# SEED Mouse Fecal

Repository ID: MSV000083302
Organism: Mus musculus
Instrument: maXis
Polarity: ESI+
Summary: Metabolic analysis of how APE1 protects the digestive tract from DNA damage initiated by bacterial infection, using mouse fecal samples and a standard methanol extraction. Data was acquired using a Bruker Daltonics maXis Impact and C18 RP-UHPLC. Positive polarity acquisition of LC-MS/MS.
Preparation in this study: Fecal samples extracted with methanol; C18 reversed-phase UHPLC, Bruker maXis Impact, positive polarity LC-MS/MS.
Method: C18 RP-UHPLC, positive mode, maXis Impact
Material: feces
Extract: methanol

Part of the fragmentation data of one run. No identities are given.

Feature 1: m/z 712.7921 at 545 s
# other peaks, up to 25%
710.4683,711.2186,699.9583,699.7097,699.4568,711.0478,181.0818,700.2090,700.4666,710.1021,677.6966,710.8685,237.1032,197.0767,677.4365,251.1183,709.4459,710.6457,123.0406
# main peaks, over 25%
712.7906,710.7166,710.9662

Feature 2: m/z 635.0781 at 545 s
# other peaks, up to 25%
631.8950,632.3965,632.6479,633.1484,632.8949,633.4493,123.0410,620.8865,329.1525,621.1406,294.8601,388.2331,446.2782,417.2538,579.3635,633.3099,193.0797,633.3992,620.4005,226.9487
# main peaks, over 25%
635.0779,632.1467

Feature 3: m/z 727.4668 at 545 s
# other peaks, up to 25%
710.9679,710.7160,711.2176,725.9536,710.4671,711.4628,725.7800,725.4587,725.6151,123.0402,712.4454,311.1389,197.0765,237.1072,137.0562,725.2291,252.8718,712.9449,711.6331,711.7160,725.3870
# main peaks, over 25%
727.4668

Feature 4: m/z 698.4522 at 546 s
# other peaks, up to 25%
677.9459,123.0405,678.1934,195.0961,133.0839,226.9486,695.7582,695.4299,309.1618,682.2241,391.2300,115.0740,211.0913,255.1170,696.4470,197.0744
# main peaks, over 25%
698.4496

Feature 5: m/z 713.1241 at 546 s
# other peaks, up to 25%
711.4669,699.7056,699.4620,699.9651,700.2125,711.0408,89.0583,711.3688,677.6934,197.0767,701.4297,123.0391,711.1041,137.0543,177.1091,702.4487,710.8353
# main peaks, over 25%
713.1256,710.7158,710.9669,710.4645,711.2194

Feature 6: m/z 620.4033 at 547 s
# other peaks, up to 25%
393.9647,475.9907,541.0027,455.9804,331.9514,413.9745,415.9690,123.0383,289.9364,617.4666,457.9790,351.9533,478.9886,290.9263,287.9454,333.9453,371.9664,373.9623
# main peaks, over 25%
620.4003,539.9988,477.9820,558.0104

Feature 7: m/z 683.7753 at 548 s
# other peaks, up to 25%
123.0407,681.4294,181.0832,175.1305,681.0958,133.0845,681.3442,195.0977,137.0546,267.1111,682.2305,682.0296,628.9073,329.1485,680.6846,193.0799,271.1126,663.4318,117.0889,445.2811,447.2803
# main peaks, over 25%
683.7745

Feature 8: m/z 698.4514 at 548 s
# other peaks, up to 25%
226.9465,695.4348,123.0399,677.9497,679.6736,679.9285,253.0998,181.0786,678.1975,679.4209,211.0913,237.1065,209.0761,695.7568,309.1616
# main peaks, over 25%
698.4507

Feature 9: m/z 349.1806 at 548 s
# other peaks, up to 25%
123.0395,291.1509,347.1817,293.1380,347.2491,209.0754,289.1339,97.0667
# main peaks, over 25%
349.1773

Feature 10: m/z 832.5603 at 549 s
# other peaks, up to 25%
783.8620,806.5135,806.1819,784.1921,783.5264,791.5075,790.8480,830.5447,829.8592,226.9480,805.8436,831.0388,776.1628,791.1890,137.0553,784.5406,829.5168,776.8305,828.7253,830.1894,828.9150
# main peaks, over 25%
832.5604

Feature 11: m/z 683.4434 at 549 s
# other peaks, up to 25%
679.9274,680.1775,680.4258,679.6738,681.4239,123.0404,137.0560,197.0768,209.0738,269.1324,668.4136,669.4216,181.0785,663.4391,666.6909,680.7714,666.4360,668.6658,669.1776,253.1006,295.1463
# main peaks, over 25%
683.4402

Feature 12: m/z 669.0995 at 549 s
# other peaks, up to 25%
666.9416,666.6878,666.4370,667.1891,667.4442,651.9299,652.1794,123.0401,652.6812,311.2953,226.9471,652.9316,195.0963,255.1156,137.0562,237.1078,652.4346,200.9508,432.2583,89.0572,181.0811
# main peaks, over 25%
669.0985

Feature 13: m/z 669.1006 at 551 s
# other peaks, up to 25%
666.6924,666.4357,666.9410,667.1931,667.4318,652.1755,195.0951,237.1079,123.0373,193.0817,133.0842,651.9256,197.0769,657.6636,652.4297,209.0765,223.0907,657.4128,667.2818,279.1569,137.0553
# main peaks, over 25%
669.0986

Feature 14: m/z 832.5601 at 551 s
# other peaks, up to 25%
830.5554,831.0580,783.8624,784.1985,829.5222,776.5002,783.5235,829.8531,776.8269,830.1889,784.5251,830.8445,123.0387,791.1685,813.7583,791.5160,395.2473,777.4979,828.5325,233.1686,806.4991
# main peaks, over 25%
832.5595

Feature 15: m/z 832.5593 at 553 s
# other peaks, up to 25%
831.0538,830.5563,784.1988,783.8587,783.5232,123.0399,830.8549,828.7242,226.9484,829.8544,762.1478,784.5344,89.0566,802.5182,829.5273,776.4930,830.1797,823.5027,251.1226,197.0715,108.0861
# main peaks, over 25%
832.5592

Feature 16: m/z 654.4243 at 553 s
# other peaks, up to 25%
652.6823,123.0381,635.6477,641.1743,635.8951,635.4054,636.1514,197.0764,221.1106,255.1157,641.4225,640.9164,651.4053,181.0806,237.1033,267.1145,223.0908,211.0907
# main peaks, over 25%
654.4233,652.1767,652.4285,651.9265

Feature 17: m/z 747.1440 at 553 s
# other peaks, up to 25%
743.7332,743.9819,743.4732,732.9760,710.7121,744.2461,744.4830,732.4681,732.7262,743.8675,743.6607,200.9466,710.4647,710.9654,336.9211,744.0687,123.0401,744.1246,133.0853,181.0799,734.6535
# main peaks, over 25%
747.1462

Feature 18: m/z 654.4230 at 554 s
# other peaks, up to 25%
652.6796,635.9020,635.6481,635.3950,636.1487,641.1671,179.0649,641.4172,640.9190,123.0380,311.1427,181.0796,137.0551,221.1140,195.0964,279.1190
# main peaks, over 25%
654.4217,652.4262,652.1769,651.9277

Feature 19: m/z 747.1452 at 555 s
# other peaks, up to 25%
743.9814,743.4766,744.2252,743.7340,200.9490,710.4631,710.9620,732.9742,732.7277,744.4769,123.0395,744.9778,732.4710,745.4764,743.8672,336.9194,133.0822,711.2108,743.6594,734.8575,199.0893
# main peaks, over 25%
747.1458

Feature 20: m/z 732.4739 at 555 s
# other peaks, up to 25%
699.9590,688.9521,700.2116,729.9562,729.7150,197.0765,688.4492,730.0167,729.4535,699.7046,716.4506,181.0801,237.1083,137.0543,699.4556,728.9810,133.0831,195.0975,730.4611,255.1177
# main peaks, over 25%
732.4702

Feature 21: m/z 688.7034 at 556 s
# other peaks, up to 25%
685.4247,685.7594,123.0396,669.0994,133.0831,686.4348,181.0800,668.7626,255.1174,253.1000,237.1003,687.0866,115.0731,137.0542,685.2344,685.4992,221.1127,686.0911,652.1774,686.7546,195.0961
# main peaks, over 25%
688.7018

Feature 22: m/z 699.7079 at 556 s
# other peaks, up to 25%
696.8333,688.4470,226.9486,696.4300,89.0600,697.4453,195.0990,696.6277,696.5976,654.0854,237.1030,697.0368,123.0378,696.2339,698.1103,181.0789,688.7033
# main peaks, over 25%
699.7079

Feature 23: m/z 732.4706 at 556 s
# other peaks, up to 25%
699.4611,699.7064,699.9578,688.4526,716.4427,729.4488,133.0853,729.3833,688.9521,123.0415,730.3115,688.7072,700.2088,226.9482,730.2088,237.1049,716.6901,211.0921,295.1430,200.9500,716.2064
# main peaks, over 25%
732.4706

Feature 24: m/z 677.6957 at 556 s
# other peaks, up to 25%
200.9487,654.0857,654.4243,675.8281,654.7555,123.0398,675.5085,641.1791,675.4241,336.9252,117.0893,137.0547,674.4385,671.7272,380.2366,676.0282,656.0732,674.1888,496.3229,133.0845,213.1040
# main peaks, over 25%
677.6949

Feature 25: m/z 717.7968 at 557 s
# other peaks, up to 25%
699.7084,699.9583,699.4552,716.1995,700.2100,715.9443,700.4566,714.4523,705.4372,715.4393,197.0729,714.2440,715.5258,705.1956,329.1525,705.8403,714.5486,702.4432,137.0562,89.0588,700.7153
# main peaks, over 25%
717.7959

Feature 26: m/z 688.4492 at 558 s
# other peaks, up to 25%
685.4245,686.4233,123.0396,195.0956,237.1039,184.8854,685.7586,226.9492,137.0550,685.3441,89.0587,193.0803,684.8403,209.0777,181.0803,179.0632,329.1499,175.1298,307.1438,157.1175,685.5208
# main peaks, over 25%
688.4468

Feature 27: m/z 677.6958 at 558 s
# other peaks, up to 25%
200.9493,123.0391,675.4219,675.6334,674.4357,654.0858,674.0964,654.4276,675.5366,676.0188,255.1152,195.0949,181.0790,675.8215,133.0824,674.7717,193.0789,674.1927,137.0558,153.0480,664.9147
# main peaks, over 25%
677.6944

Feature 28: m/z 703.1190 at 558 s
# other peaks, up to 25%
700.4582,688.9511,688.7007,700.7084,688.4481,689.2020,226.9477,700.9559,689.4529,683.1819,181.0804,123.0384,701.4471,700.0954,682.9171,699.7960,666.9420
# main peaks, over 25%
703.1191,699.9584,699.7064,700.2076,699.4553

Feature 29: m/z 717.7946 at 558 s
# other peaks, up to 25%
699.9573,699.7090,699.4554,700.2045,715.9521,700.4580,716.1976,714.2306,688.4558,688.7056,123.0397,714.4602,714.7166,705.1968,683.1776,703.9351,677.9453,197.0734,705.4387,714.5358,715.3104
# main peaks, over 25%
717.7943

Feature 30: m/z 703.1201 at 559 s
# other peaks, up to 25%
700.4600,688.6996,688.9501,688.4504,700.7102,689.2026,689.4482,226.9467,683.1775,701.4604,682.9209,683.4240,700.9598,123.0387,197.0763,683.6775,700.1115
# main peaks, over 25%
703.1191,699.9579,699.7064,700.2068,699.4547

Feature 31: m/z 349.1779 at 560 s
# other peaks, up to 25%
291.1503,137.0955,235.0878,293.1251,347.1835,347.2216,221.1116,347.2557,123.0392,123.0772,291.1148
# main peaks, over 25%
349.1780

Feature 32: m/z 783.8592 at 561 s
# other peaks, up to 25%
781.8362,782.1692,780.5058,780.7526,780.2551,781.0062,766.4914,766.1574,769.4894,781.2644,780.0013,769.2533,766.8201,747.2377,769.7518,747.4934,769.0062,774.9783
# main peaks, over 25%
783.8597,781.1659,780.8325,781.5018

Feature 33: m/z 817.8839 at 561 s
# other peaks, up to 25%
795.8378,795.5082,796.1757,796.5135,786.5250,766.4893,815.5186,815.8483,787.0251,780.5083,123.0377,802.5184,766.1519,766.8245,117.0864,115.0740,815.1939,767.1570,814.0067,796.8424,815.9995
# main peaks, over 25%
817.8810

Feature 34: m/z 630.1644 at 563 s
# other peaks, up to 25%
197.0753,237.1039,181.0798,329.1515,123.0387,137.0559,193.0792,626.7216,253.0990,627.4568,255.1149,158.9597,209.0769,132.9829,311.1393,195.0904,267.1186,294.8588,226.9462,269.1356,628.1390
# main peaks, over 25%
630.1638

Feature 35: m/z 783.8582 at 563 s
# other peaks, up to 25%
781.8334,780.5023,782.1686,780.2548,780.7529,766.4913,766.1586,781.0041,769.4988,769.2485,769.7490,747.2320,780.0017,769.0012,766.8278,781.2496,747.4846,769.9972
# main peaks, over 25%
783.8592,781.1662,780.8334,781.5004

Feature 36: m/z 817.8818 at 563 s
# other peaks, up to 25%
815.5385,795.8405,796.1733,766.4909,795.5027,780.5043,766.1501,123.0398,815.1835,815.3763,117.0890,816.0449,209.0723,815.8573,786.5242,255.1129,796.5087,814.5184,807.0776,798.5349,802.5083
# main peaks, over 25%
817.8811

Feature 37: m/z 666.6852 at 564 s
# other peaks, up to 25%
650.1535,650.4027,649.9051,644.4138,123.0384,650.6537,226.9464,644.0840,663.4290,644.7455,359.0196,663.6859,179.0619,181.0791,664.4178,663.1769,389.2231,329.1475,323.1414,652.4228,209.0734
# main peaks, over 25%
666.6842

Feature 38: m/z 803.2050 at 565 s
# other peaks, up to 25%
783.8541,783.5174,784.1880,781.1613,784.5226,780.8281,758.2389,781.4975,226.9463,769.2478,751.8091,784.8568,800.4985,800.8306,799.4944,758.4891,801.5046,800.1644,195.0938,769.9844,751.4690
# main peaks, over 25%
803.2018

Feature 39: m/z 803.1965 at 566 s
# other peaks, up to 25%
783.8506,783.5176,784.1864,800.5009,784.5173,781.1581,800.8380,801.4892,781.4908,801.1664,769.4857,780.8307,758.7418,123.0385,800.1677,769.7289,758.2385,758.4769,801.3309,769.2398,801.6524
# main peaks, over 25%
803.1967

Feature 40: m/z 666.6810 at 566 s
# other peaks, up to 25%
644.0756,650.1469,644.4086,649.8975,650.3992,644.7454,123.0380,663.4271,267.1121,630.4092,237.1029,226.9448,255.1135,311.2856,650.6507,195.0918,193.0767,664.5581,409.2490,117.0876,652.1644
# main peaks, over 25%
666.6781

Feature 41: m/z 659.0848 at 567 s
# other peaks, up to 25%
655.9230,655.6735,639.1428,639.3928,656.1777,638.8929,657.4865,641.4123,639.6467,655.4214,656.4242,641.1610,123.0380,657.3934,641.6629,657.5646,197.0698,329.1496,117.0878,181.0787,209.0695
# main peaks, over 25%
659.0860

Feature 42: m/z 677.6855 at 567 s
# other peaks, up to 25%
674.0936,200.9467,674.4235,675.4150,675.7444,658.7542,659.0825,659.4198,181.0764,666.4377,675.6239,197.0709,674.7437,675.8259,336.9172,675.4988,329.1497,341.1465,676.0896,674.5258,676.0162
# main peaks, over 25%
677.6839

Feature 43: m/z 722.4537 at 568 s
# other peaks, up to 25%
719.6912,719.9391,719.4385,688.6905,720.1891,688.9442,710.4495,689.1863,720.9485,677.6851,720.4335,688.4385,710.7032,708.6832,708.4338,677.9353,678.1833,123.0381,677.4406,237.1030,710.9457
# main peaks, over 25%
722.4561

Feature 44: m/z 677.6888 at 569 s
# other peaks, up to 25%
200.9479,675.4175,123.0382,675.9255,209.0733,675.6671,666.4310,197.0728,237.1050,675.4928,675.8279,181.0819,676.0710,658.7510,675.7527,659.4161,674.5751,674.4219,674.4807,659.0944,193.0780
# main peaks, over 25%
677.6894

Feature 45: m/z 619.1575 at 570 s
# other peaks, up to 25%
558.0044,475.9795,455.9756,393.9596,615.7275,331.9467,617.4560,415.9623,413.9683,289.9363,123.0373,457.9723,616.0650,209.0732,540.9927
# main peaks, over 25%
619.1522,539.9919,617.1358,617.3857,616.8873,617.6371,477.9797

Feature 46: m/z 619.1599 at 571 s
# other peaks, up to 25%
616.8845,558.0053,617.6378,393.9639,475.9857,455.9763,413.9705,615.7368,331.9477,415.9610,617.4882,123.0388,181.0790,615.4048,540.9995,457.9758,197.0743
# main peaks, over 25%
619.1569,539.9969,617.1362,617.3883,477.9823

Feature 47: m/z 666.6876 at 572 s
# other peaks, up to 25%
664.4200,664.9196,663.7646,664.6638,663.4296,664.0953,665.1729,123.0385,137.0531,226.9468,181.0794,197.0762,664.7645,381.1804,255.1143,195.0957,209.0720,193.0789,663.6706,237.1031,158.9601
# main peaks, over 25%
666.6866

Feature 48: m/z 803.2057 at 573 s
# other peaks, up to 25%
800.5118,800.1769,800.8478,801.1809,801.5148,785.5055,783.8573,786.1705,785.8365,783.5244,784.1895,175.1288,801.0350,786.4941,226.9449,795.5392,800.7654,769.2498,801.3510,758.4896,769.4915
# main peaks, over 25%
803.2051

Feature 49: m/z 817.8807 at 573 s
# other peaks, up to 25%
815.5427,816.0486,815.1862,814.8535,814.5369,815.8561,815.0361,771.1624,800.5134,800.1770,771.4891,816.1890,800.8501,770.8218,816.3062,123.0397,175.1300
# main peaks, over 25%
817.8802

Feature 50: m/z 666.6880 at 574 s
# other peaks, up to 25%
664.4210,664.9177,663.4286,664.0974,665.1705,653.6592,664.7660,181.0787,123.0389,653.4103,653.9020,226.9474,195.0962,221.1121,197.0748,630.4108,311.2859,137.0527,89.0582
# main peaks, over 25%
666.6863,664.6685,663.7635

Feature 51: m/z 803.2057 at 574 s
# other peaks, up to 25%
800.5141,800.1784,800.8474,801.1846,801.5148,783.8619,785.8351,785.5040,801.0314,783.5273,784.1893,756.8228,801.6599,756.1523,756.4896,786.1782,175.1274,123.0388
# main peaks, over 25%
803.2056

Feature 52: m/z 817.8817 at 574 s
# other peaks, up to 25%
815.5396,816.0485,815.1910,814.5358,814.8562,815.0426,815.8582,800.5193,771.1612,771.4936,770.8262,800.1764,771.8324,816.3242,815.3752,800.8488,816.2043
# main peaks, over 25%
817.8806

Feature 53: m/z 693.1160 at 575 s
# other peaks, up to 25%
678.1974,689.7001,678.4428,675.6754,689.2003,675.4204,675.9272,689.9614,691.4390,678.6962,690.4275,676.1737,690.6300,655.6802,690.2147,123.0389,216.9205
# main peaks, over 25%
693.1146,677.6952,677.4397,677.9454,689.4552

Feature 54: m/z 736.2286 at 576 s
# other peaks, up to 25%
734.2083,734.4561,733.9568,699.7091,732.9670,734.7056,123.0388,733.4499,724.9658,732.7891,699.4536,725.2234,733.1193,733.2795,732.4580,733.2130,700.2032,732.6142,699.9512,734.0233,678.1072
# main peaks, over 25%
736.2285

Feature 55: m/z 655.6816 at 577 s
# other peaks, up to 25%
654.1620,642.6535,123.0395,642.4007,642.9069,137.0542,652.1694,193.0807,237.1056,181.0793,295.1440,195.0949,253.1355,197.0735,209.0743,653.3477,643.4024,117.0892
# main peaks, over 25%
655.6786,653.6584,653.4088,653.9088

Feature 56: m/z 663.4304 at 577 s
# other peaks, up to 25%
643.1555,642.9036,252.8707,123.0371,643.4070,642.6619,468.2833,660.9166,381.2312,644.4257,619.4061,226.9462,410.2494,389.2480,460.2886,267.1155,525.3390,631.6455,438.2700,200.9462,409.2591
# main peaks, over 25%
663.4278

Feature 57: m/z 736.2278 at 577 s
# other peaks, up to 25%
734.4567,734.2073,732.9565,699.9541,724.9638,699.7043,733.9625,734.7046,723.4476,723.1999,733.1271,699.4552,733.2946,727.4354,255.1142,733.8795,712.7969,725.2236,734.3107,177.1099,712.4616
# main peaks, over 25%
736.2262

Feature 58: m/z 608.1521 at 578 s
# other peaks, up to 25%
123.0388,137.0535,606.1238,197.0734,226.9452,606.3830,323.1356,164.9183,605.3951,179.0638,269.1320,193.0778,195.0951,336.9214,209.0731,253.1003,255.1124,351.1691,369.1774,211.0912
# main peaks, over 25%
608.1508,200.9470

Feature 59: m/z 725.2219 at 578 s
# other peaks, up to 25%
723.2010,722.9481,723.4546,688.4476,721.9642,721.7180,723.7028,710.7101,688.6978,688.9482,710.9575,722.2169,722.4657,710.4609,723.2764,711.2076,721.4647,722.1216,123.0386,723.1051,678.1028
# main peaks, over 25%
725.2223

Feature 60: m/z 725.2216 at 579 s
# other peaks, up to 25%
723.2035,723.4511,688.6974,722.9523,723.7030,688.4510,722.4636,721.9662,721.7166,688.9512,721.7911,722.2153,710.7045,710.9545,123.0387,181.0788,710.4629,722.1406,712.4515,713.9642,689.1991
# main peaks, over 25%
725.2203

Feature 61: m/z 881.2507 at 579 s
# other peaks, up to 25%
845.0713,844.5685,878.5557,845.5660,832.5496,803.2017,834.5253,834.1929,834.8737,832.8900,878.2225,879.5536,803.5411,802.8691,863.8812,878.8885,846.0582,832.2076,817.8727,818.2165,833.2259
# main peaks, over 25%
881.2518

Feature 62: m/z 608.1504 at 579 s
# other peaks, up to 25%
123.0382,605.4089,197.0740,137.0548,164.9162,255.1130,181.0801,336.9230,193.0797,605.8853,237.1049,158.9608,295.1468,179.0645,253.0994,251.1189,211.0869,329.1510,605.3175,165.0504
# main peaks, over 25%
608.1487,200.9473

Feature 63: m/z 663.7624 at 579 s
# other peaks, up to 25%
226.9457,123.0392,644.9238,644.6713,660.6630,644.4214,642.9146,117.0872,255.1140,661.4127,181.0796,193.0799,661.4919,137.0536,584.3731,438.2778,447.2866,497.3035,660.3984,660.9113,380.2384
# main peaks, over 25%
663.7635
